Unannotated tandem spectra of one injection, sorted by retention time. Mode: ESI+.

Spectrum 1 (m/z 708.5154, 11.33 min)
mass	Rel. Int.
663.4590	999
667.4617	960
607.3954	897
667.7937	895
551.3313	741
495.2705	615
664.4581	498
668.1296	452
608.4003	356
552.3342	341
687.1420	234
686.8029	188
226.9530	184
496.2729	171
265.9652	168
668.4636	139
687.4768	109
158.9655	103

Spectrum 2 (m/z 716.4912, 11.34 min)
mass	Rel. Int.
667.7932	999
668.1288	967
667.4596	579
716.4951	418
668.4642	368
226.9517	176
668.7939	116
158.9641	97
265.9635	53
669.1388	39
687.1342	37
129.9865	34
243.9481	34
216.9245	33
667.5775	33
668.3940	33
667.9761	30
675.4946	30

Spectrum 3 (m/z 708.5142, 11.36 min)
mass	Rel. Int.
551.3320	999
607.3941	994
663.4576	947
495.2680	607
667.4594	489
664.4621	451
608.3972	403
552.3387	393
667.7951	364
686.8054	270
687.1428	253
668.1291	218
496.2727	187
687.4801	171
226.9531	152
439.2083	151
609.4009	100
668.4659	97

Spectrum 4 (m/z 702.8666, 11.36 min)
mass	Rel. Int.
226.9525	999
158.9654	246
362.9295	166
495.2686	131
607.3926	111
551.3310	104
667.4658	97
667.7937	75
90.9773	71
430.9198	67
668.1219	60
294.9428	51
419.2560	45
227.9583	41
677.1274	34
265.9652	33
663.4590	33
699.5038	28

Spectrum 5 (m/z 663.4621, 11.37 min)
mass	Rel. Int.
663.4677	999
467.3134	970
447.2956	903
438.2910	886
495.2682	812
409.2702	749
551.3348	728
389.2541	679
496.3307	620
380.2504	609
496.8385	586
467.8144	579
621.4224	519
563.3791	518
226.9550	511
525.8581	509
505.3353	478
554.3731	469

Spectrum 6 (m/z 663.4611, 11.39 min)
mass	Rel. Int.
663.4640	999
438.2907	904
226.9519	896
447.2969	869
409.2692	818
389.2532	770
467.3115	691
505.3360	624
380.2473	571
496.3339	550
495.2695	530
660.1945	513
621.4214	507
551.3318	490
467.8134	460
607.3923	428
660.4372	417
525.3544	384

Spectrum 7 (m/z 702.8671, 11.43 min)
mass	Rel. Int.
226.9528	999
158.9654	266
362.9292	146
90.9774	93
430.9177	66
265.9669	52
419.2569	47
227.9578	38
294.9424	38
129.9886	36
420.2619	25
668.1230	24
667.4568	22

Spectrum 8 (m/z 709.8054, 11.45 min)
mass	Rel. Int.
687.1412	999
686.8077	869
687.4754	759
687.8091	337
707.4929	156
707.9736	106
667.4650	87
707.7252	81
688.1462	79
226.9526	58
129.9871	53
668.1304	48
265.9651	48
667.7986	45
663.4572	41
686.1303	37
688.4755	36
708.2307	34

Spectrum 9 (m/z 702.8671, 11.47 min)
mass	Rel. Int.
226.9536	999
158.9653	208
362.9306	156
294.9408	75
265.9652	61
90.9778	54
430.9189	52
227.9571	51
129.9881	40
419.2538	40
686.8101	29
687.1471	29
677.1279	20

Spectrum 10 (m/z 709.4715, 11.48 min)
mass	Rel. Int.
687.1428	999
686.8070	879
687.4752	649
687.8105	381
688.1440	89
707.4860	78
707.7228	68
707.9695	60
226.9514	42
688.4777	34
129.9896	33
265.9610	22
687.0613	21
667.7933	21

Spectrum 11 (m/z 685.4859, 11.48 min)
mass	Rel. Int.
667.4568	999
667.7948	751
682.4640	418
682.2107	378
668.1300	369
679.4624	354
226.9530	346
389.2522	338
681.9484	337
467.3073	326
447.2971	324
351.2270	306
621.4277	262
409.2703	257
680.4681	255
682.6965	254
563.3851	242
467.8139	230

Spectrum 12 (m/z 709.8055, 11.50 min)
mass	Rel. Int.
687.1423	999
686.8087	890
687.4763	630
687.8113	301
688.1451	126
707.4834	57
707.7233	47
688.4816	44
707.9723	38
226.9528	23

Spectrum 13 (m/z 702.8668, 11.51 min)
mass	Rel. Int.
226.9527	999
158.9650	195
362.9295	170
265.9645	61
430.9136	60
90.9776	57
294.9405	56
687.1400	55
686.8122	43
227.9564	38
687.4800	28

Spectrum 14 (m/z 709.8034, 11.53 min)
mass	Rel. Int.
687.1413	999
686.8071	910
687.4766	682
687.8098	372
688.1431	140
707.4835	43
707.7275	40
688.4768	38
707.9746	27
265.9635	22
708.2282	22

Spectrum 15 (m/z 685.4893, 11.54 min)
mass	Rel. Int.
447.2956	999
438.2943	965
409.2695	867
226.9535	697
467.3096	690
505.3354	615
679.4650	567
496.3309	522
389.2541	519
563.3792	512
667.4606	490
438.7917	483
380.2490	481
621.4139	477
467.8157	424
682.4695	407
682.2061	367
175.1333	350

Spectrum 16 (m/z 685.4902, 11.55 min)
mass	Rel. Int.
525.3572	999
496.3302	872
438.2926	846
621.4227	836
505.3389	820
447.2919	814
389.2526	783
409.2701	764
682.4602	736
679.4615	720
563.3757	719
380.2444	712
467.8113	625
467.3127	624
409.7737	603
496.8340	584
226.9522	532
175.1340	466

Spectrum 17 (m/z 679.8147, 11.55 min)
mass	Rel. Int.
438.2904	999
380.2471	741
467.3120	692
409.2713	657
496.3308	601
525.3561	393
380.7530	378
447.2967	366
409.7715	322
226.9519	306
389.2549	301
438.7975	289
496.8315	279
313.2018	266
467.8164	264
117.0928	234
351.2272	228
677.4579	204

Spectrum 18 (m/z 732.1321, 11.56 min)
mass	Rel. Int.
687.1421	999
686.8066	905
687.4778	630
226.9536	376
687.8126	301
730.4954	262
730.1656	245
688.1434	135
158.9656	129
265.9635	63
729.7401	46
688.4766	46
362.9251	44
729.4875	36
294.9459	29
129.9865	27
687.7260	27
90.9799	26

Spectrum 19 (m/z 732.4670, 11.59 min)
mass	Rel. Int.
687.1428	999
686.8066	902
687.4780	511
226.9532	322
687.8132	296
730.4943	198
730.8332	187
730.1612	164
688.1417	142
158.9650	115
265.9632	76
706.4951	52
362.9296	45
729.7408	35
729.4899	34
294.9398	33
697.2210	31
729.9968	30

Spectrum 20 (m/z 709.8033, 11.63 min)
mass	Rel. Int.
687.1416	999
686.8070	910
687.4764	718
687.8102	357
688.1462	117
706.4883	48
688.4780	40
706.1545	37
706.8247	35
707.4928	26

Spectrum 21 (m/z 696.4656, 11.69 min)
mass	Rel. Int.
696.4715	999
226.9524	504
216.9227	184
158.9652	149
218.9199	143
663.6917	73
90.9774	57
693.2226	53
693.4958	52
693.4583	48
331.2158	41

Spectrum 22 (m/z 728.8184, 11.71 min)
mass	Rel. Int.
706.4894	999
687.1393	917
706.8238	815
686.8058	804
706.1543	770
687.4776	485
707.1544	311
687.8101	225
226.9520	209
726.5178	135
705.8248	133
707.4986	123
725.6038	105
688.1509	95
265.9659	87
158.9639	80
727.0238	74
216.9253	57

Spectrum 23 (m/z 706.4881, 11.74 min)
mass	Rel. Int.
706.4883	999
686.8075	577
687.1411	559
687.4750	279
226.9530	248
687.8092	123
158.9659	62
688.1447	41
362.9305	30
265.9610	19
688.4813	18
90.9769	15
227.9538	14
129.9866	13
294.9414	12

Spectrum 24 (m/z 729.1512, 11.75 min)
mass	Rel. Int.
706.4885	999
706.1537	839
706.8221	663
686.8079	408
687.1401	359
707.1589	298
687.4752	169
707.4892	143
226.9511	131
705.8246	65
265.9648	60
158.9665	55
727.0239	53
687.7962	45
705.4732	45
726.5266	43
707.8187	43
725.5951	40

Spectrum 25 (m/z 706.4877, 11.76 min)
mass	Rel. Int.
706.4877	999
686.8058	245
687.1412	228
687.4746	155
226.9524	154
158.9647	61
687.8090	57
688.1475	25
362.9282	21
90.9765	16
265.9651	11
704.5160	8
438.2854	7
688.4749	7
409.2705	7
227.9555	7
228.9557	7
679.4613	5

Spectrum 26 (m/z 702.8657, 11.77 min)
mass	Rel. Int.
226.9522	999
158.9646	176
362.9263	155
90.9770	74
430.9142	70
294.9418	51
409.2730	49
265.9617	46
227.9558	34
679.4700	25
467.3075	23
687.1472	22
685.4473	21
685.7138	21

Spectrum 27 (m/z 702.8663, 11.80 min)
mass	Rel. Int.
226.9525	999
158.9653	173
362.9265	166
90.9771	68
430.9138	54
294.9402	51
265.9654	47
227.9571	38
129.9874	34
447.2958	33
496.3343	30
496.8318	28
409.2715	25
685.7043	23
467.3161	23
554.3845	23
117.0913	22
438.2920	22

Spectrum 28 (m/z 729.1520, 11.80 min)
mass	Rel. Int.
706.4884	999
706.1541	953
706.8235	664
707.1562	320
707.4908	130
686.8049	67
226.9523	50
687.1454	48
687.4736	39
705.8151	27
707.8235	25
158.9646	24
711.2239	23
725.5923	23
129.9883	22
711.4774	22

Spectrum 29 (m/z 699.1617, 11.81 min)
mass	Rel. Int.
226.9522	999
158.9658	221
696.4666	187
362.9282	172
696.1337	98
696.8076	95
496.3337	78
90.9770	71
409.2712	71
696.7106	70
438.2889	65
696.9680	64
380.2522	58
467.3121	54
430.9161	53
496.8374	51
447.2945	51
294.9424	50

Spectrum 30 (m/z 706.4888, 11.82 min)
mass	Rel. Int.
706.4880	999
226.9525	65
686.8063	37
687.1409	29
158.9647	20
687.4749	18
687.8075	7
265.9645	7
90.9765	6
362.9252	5
467.3105	5

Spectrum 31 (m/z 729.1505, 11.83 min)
mass	Rel. Int.
706.4887	999
706.1532	898
706.8245	658
707.1577	350
707.4902	135
226.9526	58
707.8237	39
686.8066	25
687.1385	22

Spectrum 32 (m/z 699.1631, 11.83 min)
mass	Rel. Int.
226.9525	999
158.9648	259
362.9257	169
696.4703	110
467.3111	103
90.9775	89
438.2881	88
496.3291	85
294.9390	78
696.1445	67
696.7164	64
409.2698	62
430.9163	59
467.8133	59
697.2191	47
554.3766	46
525.3569	45
496.8357	44

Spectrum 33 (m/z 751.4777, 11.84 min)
mass	Rel. Int.
706.1534	999
706.4891	992
706.8260	714
749.8417	392
707.1598	367
749.5060	241
707.4910	238
226.9511	219
265.9623	164
733.2373	129
158.9663	92
706.0781	91
733.4900	90
707.8220	65
362.9280	53
243.9440	48
732.9951	47
430.9187	46

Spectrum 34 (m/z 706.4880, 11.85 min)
mass	Rel. Int.
706.4878	999
226.9522	36
686.8083	15
687.1384	14
158.9645	10
687.4755	9

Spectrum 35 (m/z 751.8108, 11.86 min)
mass	Rel. Int.
706.1548	999
706.4858	918
706.8209	648
707.1578	292
749.5123	181
226.9517	174
750.1847	153
749.8425	151
707.4865	106
158.9642	75
707.8242	52
265.9639	50
362.9251	46
733.2451	40
430.9213	38
733.4868	37
129.9894	37
706.2943	26

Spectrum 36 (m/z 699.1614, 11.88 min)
mass	Rel. Int.
226.9528	999
158.9652	279
362.9265	179
438.2900	169
467.3109	121
409.2667	116
380.2489	113
496.8370	101
447.2940	90
496.3300	87
525.3535	80
90.9784	79
294.9378	76
117.0920	68
351.2245	64
696.4582	63
389.2509	62
467.8138	61

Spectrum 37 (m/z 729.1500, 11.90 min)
mass	Rel. Int.
706.4875	999
706.1529	878
706.8224	623
707.1561	322
707.4919	123
707.8239	44
226.9509	23

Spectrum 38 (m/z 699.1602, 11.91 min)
mass	Rel. Int.
226.9522	999
158.9639	205
409.2705	154
467.3128	149
438.2890	147
362.9284	120
496.3318	110
380.2451	105
467.8139	81
525.3561	80
430.9140	79
389.2511	79
351.2260	72
447.2974	70
525.8535	68
409.7672	63
496.8350	59
90.9764	54

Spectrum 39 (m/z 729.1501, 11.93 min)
mass	Rel. Int.
706.4880	999
706.1533	943
706.8232	631
707.1565	340
707.4894	125
707.8243	50

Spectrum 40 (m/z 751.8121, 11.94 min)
mass	Rel. Int.
706.4871	999
706.1536	952
706.8198	786
707.1557	251
749.8404	200
750.1750	154
707.4949	129
749.5007	126
226.9526	109
707.8298	53
158.9672	36
703.5283	34
726.1713	31
90.9780	29
265.9640	27
725.8458	27
216.9241	23
733.2460	23

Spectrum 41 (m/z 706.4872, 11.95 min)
mass	Rel. Int.
706.4872	999
226.9523	20
158.9646	9

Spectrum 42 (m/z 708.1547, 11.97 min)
mass	Rel. Int.
706.4872	999
706.1528	822

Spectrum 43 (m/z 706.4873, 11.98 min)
mass	Rel. Int.
706.4871	999
226.9523	23
158.9644	6

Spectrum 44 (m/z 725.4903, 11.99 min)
mass	Rel. Int.
706.4866	999
706.1514	853
706.8235	580
707.1549	262
707.4911	68
226.9517	31
722.4825	28
707.8243	24

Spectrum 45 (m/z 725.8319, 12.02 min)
mass	Rel. Int.
706.4872	999
706.1531	977
706.8210	613
707.1555	277
725.8347	133
707.4899	105
226.9529	32
707.8256	28
706.0491	26

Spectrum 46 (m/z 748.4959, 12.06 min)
mass	Rel. Int.
706.4885	999
706.1522	874
706.8204	657
703.5266	566
725.8337	380
725.5030	339
726.1654	267
704.5266	235
226.9528	226
707.1522	225
707.4890	118
726.4995	102
419.2545	87
200.9508	82
216.9224	82
158.9630	80
724.8217	71
705.5303	69

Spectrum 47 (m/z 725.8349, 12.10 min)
mass	Rel. Int.
706.1525	999
706.4865	932
725.8316	634
706.8212	470
707.1555	213
707.4882	100
226.9523	56
158.9643	38
722.4750	23

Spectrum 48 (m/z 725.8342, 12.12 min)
mass	Rel. Int.
725.8335	999
706.1519	896
706.4868	842
706.8201	420
707.1542	213
707.4866	86
226.9515	72
216.9227	31
158.9635	30
722.4849	23
707.8213	18
710.9786	18
90.9778	18

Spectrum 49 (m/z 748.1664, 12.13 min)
mass	Rel. Int.
703.5264	999
726.1682	786
725.5014	756
706.4848	753
725.8344	704
706.1523	612
226.9523	460
706.8234	339
726.5011	308
704.5250	291
726.8245	198
707.1535	166
705.5289	97
216.9240	86
362.9251	77
706.0897	73
725.4526	73
707.4869	67

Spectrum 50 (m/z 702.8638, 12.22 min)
mass	Rel. Int.
226.9523	999
158.9643	253
362.9261	132
294.9386	75
90.9769	75
430.9159	52
227.9593	30
216.9243	27

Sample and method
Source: Mus musculus
MS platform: impact
Preparation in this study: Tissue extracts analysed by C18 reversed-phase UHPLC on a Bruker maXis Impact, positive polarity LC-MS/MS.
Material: vagina
Treatment: Trichomonas colonization
Method: C18 RP-UHPLC positive maXis Impact
